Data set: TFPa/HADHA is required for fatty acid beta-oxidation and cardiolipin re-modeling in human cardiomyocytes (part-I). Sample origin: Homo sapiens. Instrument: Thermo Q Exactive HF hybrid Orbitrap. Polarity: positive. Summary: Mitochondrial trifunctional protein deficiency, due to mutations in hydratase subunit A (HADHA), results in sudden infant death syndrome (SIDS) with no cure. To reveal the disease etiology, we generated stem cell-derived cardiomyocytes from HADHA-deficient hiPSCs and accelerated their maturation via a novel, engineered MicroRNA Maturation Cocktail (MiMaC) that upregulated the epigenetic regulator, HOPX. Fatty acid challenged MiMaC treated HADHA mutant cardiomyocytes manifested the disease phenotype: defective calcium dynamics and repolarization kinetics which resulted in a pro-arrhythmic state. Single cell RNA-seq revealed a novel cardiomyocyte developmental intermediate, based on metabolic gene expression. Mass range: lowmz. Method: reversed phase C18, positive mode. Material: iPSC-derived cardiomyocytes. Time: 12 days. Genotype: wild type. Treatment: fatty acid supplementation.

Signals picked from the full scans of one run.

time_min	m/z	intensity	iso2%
6.40	806.6058	2.0e5	-
6.40	163.4159	1.7e5	-
6.41	624.6422	7.8e5	-
6.41	603.5220	4.7e5	-
6.41	797.6224	2.0e5	-
6.42	517.4727	1.7e5	-
6.43	216.9227	2.5e5	-
6.43	130.1532	1.7e5	-
6.44	413.2661	1.7e6	-
6.44	132.1383	6.8e5	-
6.44	211.1935	2.1e5	-
6.44	196.1592	2.0e5	-
6.46	188.0548	4.4e5	-
6.46	226.9513	2.5e5	-
6.46	726.5411	1.0e6	12
6.46	748.5227	5.1e5	-
6.46	279.1523	4.7e5	-
6.46	225.2093	2.4e5	-
6.46	432.2382	1.7e5	-
6.47	782.6055	1.9e6	14
6.47	667.5274	1.0e6	11
6.47	804.5876	5.4e5	-
6.47	338.2326	3.8e5	-
6.47	491.4437	2.6e5	-
6.47	826.5689	2.5e5	-
6.47	750.5585	2.5e5	-
6.47	130.1645	2.1e5	-
6.47	690.6032	1.7e5	-
6.48	662.5719	8.2e5	-
6.48	317.1149	3.6e5	-
6.48	214.1018	8.7e5	-
6.48	213.2312	1.9e5	-
6.48	196.1800	1.8e5	-
6.48	214.9528	1.8e5	-
6.50	774.5382	5.9e5	-
6.50	994.7162	3.7e5	-
6.50	850.6714	3.2e5	-
6.50	546.4882	2.3e5	-
6.50	568.5667	1.7e5	-
6.51	752.5564	2.1e6	-
6.51	124.0870	3.6e5	-
6.51	663.4539	2.6e5	-
6.51	840.6445	2.0e5	-
6.52	800.6524	1.1e6	10
6.52	824.6522	6.7e5	-
6.52	893.6256	3.0e5	-
6.52	130.1648	2.1e5	-
6.52	866.6608	1.8e5	-
6.52	903.6521	3.1e5	-
6.52	828.6923	1.9e5	-
6.52	577.5667	1.7e5	-
6.53	836.1678	9.5e5	-
6.54	972.7335	2.2e5	-
6.55	203.4174	1.8e6	-
6.55	756.5897	1.3e6	-
6.55	184.0733	1.2e6	-
6.55	203.4235	1.1e6	-
6.55	706.5745	1.0e6	-
6.55	203.6681	9.6e5	-
6.55	203.6742	5.9e5	-
6.55	135.0838	5.3e5	-
6.55	820.5828	5.0e5	-
6.55	806.6059	4.8e5	-
6.55	194.1173	4.0e5	-
6.55	761.5884	3.8e5	-
6.55	124.9998	2.9e5	-
6.55	820.0987	2.8e5	-
6.55	807.3433	2.8e5	-
6.55	734.5693	2.6e5	-
6.56	196.9135	6.1e5	-
6.56	196.9194	3.9e5	-
6.56	197.1646	2.8e5	-
6.58	790.6778	2.0e6	-
6.58	822.6587	7.0e5	-
6.58	851.6373	5.5e5	-
6.58	214.0739	4.2e5	-
6.58	618.5455	4.1e5	-
6.58	825.6205	2.2e5	-
6.58	758.5986	1.7e5	-
6.59	893.6240	2.9e5	85
6.60	779.5753	2.0e5	-
6.60	838.6293	6.5e5	-
6.60	812.6143	3.1e5	-
6.60	810.1519	2.5e5	-
6.60	636.5561	2.1e5	-
6.60	1146.3249	1.7e5	-
6.60	304.2077	1.7e5	-
6.61	662.5716	1.7e6	-
6.61	867.6084	2.3e5	-
6.61	690.6024	2.1e5	-
6.61	877.6376	1.7e5	-
6.62	667.5271	1.3e6	12
6.62	130.1612	4.5e5	-
6.63	623.5010	3.6e5	-
6.63	371.2402	2.2e5	-
6.63	436.3419	1.3e6	-
6.63	824.6527	1.3e6	-
6.63	644.5612	1.2e6	-
6.63	649.5165	1.0e6	-
6.63	531.4767	8.9e5	5
6.63	666.6873	8.6e5	-
6.63	601.5638	5.0e5	-
6.63	839.7000	4.3e5	-
6.63	680.7027	3.5e5	-
6.63	361.2734	3.5e5	-
6.63	778.5715	3.5e5	-
6.63	663.4535	3.0e5	-
6.63	152.0473	2.9e5	-
6.63	493.4082	2.8e5	-
6.63	435.3216	2.6e5	-
6.63	279.1451	2.5e5	-
6.63	624.6412	2.4e5	-
6.63	641.5111	2.1e5	-
6.64	632.5975	1.6e6	-
6.64	618.5818	1.4e6	9
6.64	569.4329	1.3e6	-
6.64	419.3516	1.2e6	-
6.64	693.5430	1.0e6	-
6.64	688.5875	9.3e5	-
6.64	575.5147	8.1e5	-
6.64	604.5660	7.4e5	-
6.64	842.6630	7.1e5	-
6.64	137.1232	4.8e5	-
6.64	590.5512	3.9e5	-
6.64	492.4402	3.7e5	-
6.64	532.4392	3.6e5	-
6.64	137.1265	3.0e5	-
6.64	800.5542	2.4e5	-
6.64	137.3742	1.8e5	-
6.65	213.2295	2.2e5	-
6.66	694.5460	4.4e5	-
6.66	843.6663	3.5e5	-
6.66	682.6348	1.8e5	-
6.68	213.2316	2.0e5	-
6.69	214.9539	2.0e5	-
6.69	846.6228	3.7e5	-
6.70	279.1410	2.7e5	-
6.70	771.6367	1.9e5	-
6.70	130.1532	1.6e5	-
6.71	1160.0021	5.6e5	34
6.71	625.5166	3.3e5	-
6.71	868.6037	2.0e5	-
6.71	603.5344	1.8e5	-
6.71	659.4833	1.7e5	-
6.72	551.5028	5.4e5	-
6.72	607.4699	4.9e5	-
6.72	670.6341	3.8e5	-
6.72	656.6185	3.4e5	-
6.72	615.5752	2.8e5	-
6.72	869.6471	2.2e5	-
6.72	579.2928	1.9e5	-
6.73	313.2735	8.1e5	-
6.73	602.5676	3.9e5	-
6.73	651.5322	3.3e5	-
6.73	649.4548	3.1e5	-
6.73	303.1471	1.7e5	-
6.74	624.6409	4.3e5	-
6.75	666.6872	1.3e6	14
6.75	601.5643	7.9e5	-
6.75	680.7027	5.6e5	-
6.75	826.6678	3.4e5	-
6.75	1186.0168	2.8e5	22
6.76	139.1230	3.8e5	-
6.77	758.2214	5.3e5	-
6.77	675.4703	3.0e5	-
6.77	634.4887	2.2e5	-
6.77	838.6846	1.9e5	-
6.77	760.2201	2.9e5	-
6.79	577.5186	1.0e6	5
6.79	129.1022	7.4e5	-
6.79	645.5451	7.0e5	-
6.79	682.6344	5.8e5	-
6.79	633.4858	4.9e5	-
6.79	130.1613	4.3e5	-
6.79	759.2218	3.6e5	-
6.79	837.6815	3.3e5	-
6.79	464.3733	2.9e5	-
6.79	595.5292	2.6e5	-
6.79	166.8788	2.0e5	-
6.79	596.5329	1.9e5	-
6.80	815.6999	2.1e6	18
6.80	156.1131	1.4e6	-
6.80	640.5882	1.4e6	-
6.80	683.5012	1.4e6	22
6.80	774.6009	1.3e6	12
6.80	732.6502	1.1e6	-
6.80	746.6661	1.0e6	16
6.80	789.6845	9.0e5	6
6.80	341.3050	8.4e5	-
6.80	339.2894	7.6e5	-
6.80	552.5712	7.2e5	-
6.80	689.5847	7.1e5	-
6.80	696.6503	6.3e5	-
6.80	688.5875	5.2e5	-
6.80	693.5430	4.4e5	-
6.80	718.6346	4.0e5	-
6.80	796.5826	3.9e5	-
6.80	725.4856	3.7e5	30
6.80	668.6173	3.3e5	-
6.80	704.6194	3.3e5	-
6.80	165.6399	3.0e5	-
6.80	279.1770	2.7e5	-
6.80	121.0284	2.5e5	-
6.80	361.2732	2.0e5	-
6.80	196.1801	1.9e5	-
6.80	868.6787	1.9e5	-
6.80	480.3957	1.8e5	-
6.80	165.6442	1.7e5	-
6.80	214.1462	1.8e5	-
6.83	124.0870	3.5e5	-
6.83	214.1088	2.6e5	-
6.83	810.6822	9.2e5	18
6.83	353.2519	1.8e5	-
6.84	659.5018	3.0e5	-
6.84	722.6664	2.8e5	-
6.84	708.6510	2.7e5	-
6.84	130.1533	1.8e5	-
6.85	594.5821	1.9e6	13
6.85	806.6479	1.5e6	11
6.85	616.5641	1.1e6	9
6.85	576.5716	5.9e5	-
6.85	800.6164	3.6e5	-
6.85	603.5351	3.6e5	-
6.85	804.5882	1.0e6	-
6.85	784.6654	7.0e5	-
6.85	666.6049	6.8e5	-
6.85	681.6868	2.8e5	-
6.85	149.0164	1.9e5	-
6.85	196.1591	1.9e5	-
6.87	826.5700	4.8e5	-
6.88	808.6209	3.1e5	-
6.88	665.6923	2.9e5	-
6.88	666.6941	2.0e5	-
6.88	824.6157	1.8e5	-
6.89	578.5873	1.3e6	12
6.89	801.6860	6.6e5	21
6.89	600.5688	3.1e5	-
6.91	800.6530	2.0e5	-
6.91	823.6661	1.8e5	-
6.92	669.5449	3.8e5	-
6.92	733.7182	3.2e5	-
6.92	734.7218	2.5e5	-
6.92	747.7331	1.8e5	-
6.92	664.5874	3.8e5	-
6.92	690.6503	1.8e5	-
6.93	214.1018	1.0e6	-
6.93	628.6026	7.1e5	-
6.93	214.0705	3.4e5	-
6.93	142.0040	2.7e5	-
6.93	214.1123	2.2e5	-
6.93	217.9693	1.7e5	-
6.93	210.3134	1.7e5	-
6.94	130.1613	4.1e5	-
6.94	259.1472	1.8e5	-
6.95	642.5794	5.7e5	-
6.95	620.5974	5.5e5	-
6.95	214.1086	2.3e5	-
6.95	602.5872	1.9e5	-
6.95	270.2296	2.5e5	-
6.95	572.4586	1.7e5	-
6.96	214.0323	2.1e5	-
6.97	214.0991	9.0e5	-
6.97	213.2284	1.7e5	-
6.97	214.9562	1.6e5	-
6.98	371.2403	3.2e5	-
6.98	213.1910	2.0e5	-
6.98	537.3945	1.9e5	-
6.99	776.6523	1.7e5	-
7.00	129.1022	6.0e5	-
7.00	214.1459	2.0e5	-
7.01	180.1595	4.8e5	-
7.01	429.2401	1.8e5	-
7.01	138.0914	2.5e5	-
7.01	531.4886	2.4e5	-
7.01	256.8206	1.8e5	-
7.02	164.1363	4.0e5	-
7.02	1136.8024	2.3e5	-
7.02	691.4187	2.1e5	-
7.02	802.6675	1.6e5	-
7.03	211.1935	5.9e5	-
7.03	198.1767	2.6e5	-
7.03	130.1533	1.9e5	-
7.03	196.1591	1.9e5	-
7.04	224.2007	2.0e5	-
7.04	1158.7833	1.7e5	-
7.06	214.0800	1.4e6	-
7.06	210.3137	1.9e5	-
7.06	214.0309	1.9e5	-
7.06	217.9672	1.8e5	-
7.06	135.0838	5.2e5	-
7.06	214.1087	2.4e5	-
7.06	213.2319	2.2e5	-
7.07	666.6873	1.3e6	-
7.07	664.5875	1.2e6	10
7.07	637.6356	1.1e6	-
7.07	651.5322	5.0e5	-
7.07	651.6516	2.9e5	-
7.07	214.9528	2.5e5	-
7.07	893.7314	2.0e5	-
7.07	148.6512	1.8e5	-
7.08	669.5431	1.2e6	14
7.08	148.3965	7.1e5	-
7.08	1186.1871	6.1e5	43
7.08	652.6740	5.7e5	-
7.08	631.5538	4.3e5	-
7.08	148.4004	4.2e5	-
7.08	646.5769	3.7e5	-
7.08	148.6474	2.8e5	-
7.08	310.3127	2.7e5	-
7.09	708.7341	2.3e5	-
7.09	214.1469	1.7e5	-
7.12	780.5883	3.3e5	-
7.12	164.9205	1.8e5	-
7.12	206.8939	1.7e5	-
7.13	758.6060	9.6e5	-
7.13	666.6392	3.7e5	-
7.13	688.6219	3.1e5	-
7.13	802.5694	2.2e5	-
7.14	130.1530	1.7e5	-
7.15	226.2167	2.1e5	-
7.18	548.4587	2.9e5	-
7.18	198.1767	2.6e5	-
7.18	519.4747	4.3e5	-
7.18	213.2304	1.9e5	-
7.18	631.5653	1.9e5	-
7.19	653.5481	4.7e5	-
7.19	648.5929	2.3e5	-
7.19	196.1799	1.9e5	-
7.20	841.7163	6.7e5	-
7.20	139.1230	4.2e5	-
7.20	437.3456	3.2e5	-
7.20	784.6211	2.4e5	-
7.20	863.6975	2.3e5	-
7.20	922.6591	1.8e5	-
7.21	844.6785	2.8e5	-
7.21	866.6608	2.1e5	-
7.21	196.1591	1.9e5	-
7.23	905.6691	2.4e5	-
7.23	838.1840	5.5e5	-
7.23	867.1631	2.6e5	-
7.23	203.9213	2.3e5	-
7.23	896.1419	2.0e5	-
7.24	690.6036	8.7e5	19
7.24	895.6407	7.1e5	50
7.24	135.0838	5.0e5	-
7.24	646.5772	3.2e5	-
7.24	371.2404	2.6e5	-
7.25	214.0706	2.3e5	-
7.26	695.5590	1.1e6	13
7.26	760.5841	1.7e5	-
7.26	870.6941	1.9e5	-
7.27	651.5325	5.1e5	-
7.28	664.5877	6.6e5	-
7.28	129.1023	5.9e5	-
7.28	196.1803	1.8e5	-
7.28	669.5432	8.7e5	6
7.30	206.8939	2.2e5	-
7.31	130.1613	5.7e5	-
7.32	577.5168	8.7e5	-
7.32	164.9205	2.3e5	-
7.32	130.1533	2.0e5	-
7.33	691.4181	2.2e5	-
7.33	149.0163	1.9e5	-
7.34	663.4534	2.1e5	-
7.34	429.2402	2.1e5	-
7.34	342.1678	1.7e5	-
7.35	269.2262	6.3e5	-
7.35	603.5325	6.0e5	-
7.35	832.2405	3.5e5	60
7.35	581.5498	1.9e5	-
7.36	214.0672	1.7e5	-
7.36	214.0738	3.4e5	-
7.37	135.0838	5.0e5	-
7.38	619.5272	2.1e6	-
7.38	579.5342	2.2e5	-
7.39	130.1616	4.8e5	-
7.39	214.1473	2.1e5	-
7.39	210.3150	1.7e5	-
7.39	149.0164	2.0e5	-
7.40	614.5718	9.4e5	11
7.40	620.5306	8.7e5	-
7.40	279.1451	2.7e5	-
7.40	149.0165	2.6e5	-
7.41	607.6136	4.0e5	-
7.41	694.7186	2.0e5	-
7.41	642.5958	1.7e5	-
7.41	239.2247	1.6e5	-
7.43	214.0706	2.6e5	-
7.43	130.1533	2.1e5	-
7.43	196.1591	1.8e5	-
7.44	661.5170	2.1e5	-
7.44	640.5875	1.9e6	-
7.44	671.5604	4.3e5	-
7.44	667.6063	2.5e5	-
7.44	668.6184	2.2e5	-
7.44	605.5502	2.0e5	-
7.46	817.7159	3.4e5	-
7.47	735.7340	1.8e6	18
7.47	749.7497	7.5e5	-
7.47	666.6035	4.2e5	-
